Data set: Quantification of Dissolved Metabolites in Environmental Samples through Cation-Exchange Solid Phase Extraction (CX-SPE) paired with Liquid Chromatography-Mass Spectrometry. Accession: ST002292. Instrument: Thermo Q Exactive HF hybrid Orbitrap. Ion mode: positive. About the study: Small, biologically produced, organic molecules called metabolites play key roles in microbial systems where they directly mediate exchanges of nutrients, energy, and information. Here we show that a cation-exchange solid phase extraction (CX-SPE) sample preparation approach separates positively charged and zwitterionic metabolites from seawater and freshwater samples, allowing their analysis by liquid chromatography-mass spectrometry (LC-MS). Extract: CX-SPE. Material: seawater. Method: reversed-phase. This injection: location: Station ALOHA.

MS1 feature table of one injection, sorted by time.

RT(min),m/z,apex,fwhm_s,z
0.67,390.709,3.5e5,2,-
0.67,328.756,3.2e5,2,-
0.67,290.766,3.2e5,2,-
0.67,316.777,3.1e5,2,-
0.67,170.854,2.5e5,2,-
0.67,312.782,2.5e5,2,-
0.67,386.715,2.3e5,2,-
0.67,206.931,2.2e5,2,-
0.67,348.725,2.1e5,2,-
0.67,200.859,2.1e5,3,-
0.67,222.905,2.0e5,2,-
0.67,446.671,1.8e5,2,-
0.67,372.738,1.8e5,2,-
0.67,304.743,1.8e5,2,-
0.67,228.813,1.8e5,2,-
0.67,216.833,1.7e5,2,-
0.67,402.689,1.7e5,2,-
0.67,374.735,1.7e5,2,-
0.67,464.642,1.7e5,2,-
0.67,344.730,1.7e5,2,-
0.67,392.706,1.5e5,2,-
0.67,302.746,1.5e5,2,-
0.67,420.660,1.5e5,2,-
0.67,155.043,1.4e5,3,-
0.67,334.748,1.3e5,2,-
0.67,280.864,1.2e5,2,-
0.67,464.719,1.2e5,2,-
0.67,362.778,1.2e5,2,-
0.67,276.789,1.2e5,2,-
0.67,241.924,1.1e5,2,-
0.67,299.882,1.1e5,1,-
0.67,318.774,1.1e5,2,-
0.67,142.901,1.0e5,2,-
0.67,306.740,1.0e5,2,-
0.67,430.698,9.3e4,2,-
0.67,432.695,8.5e4,2,-
0.67,506.627,8.5e4,2,-
0.67,292.763,8.1e4,2,-
0.67,451.079,4.1e5,2,-
0.67,114.894,4.0e5,3,-
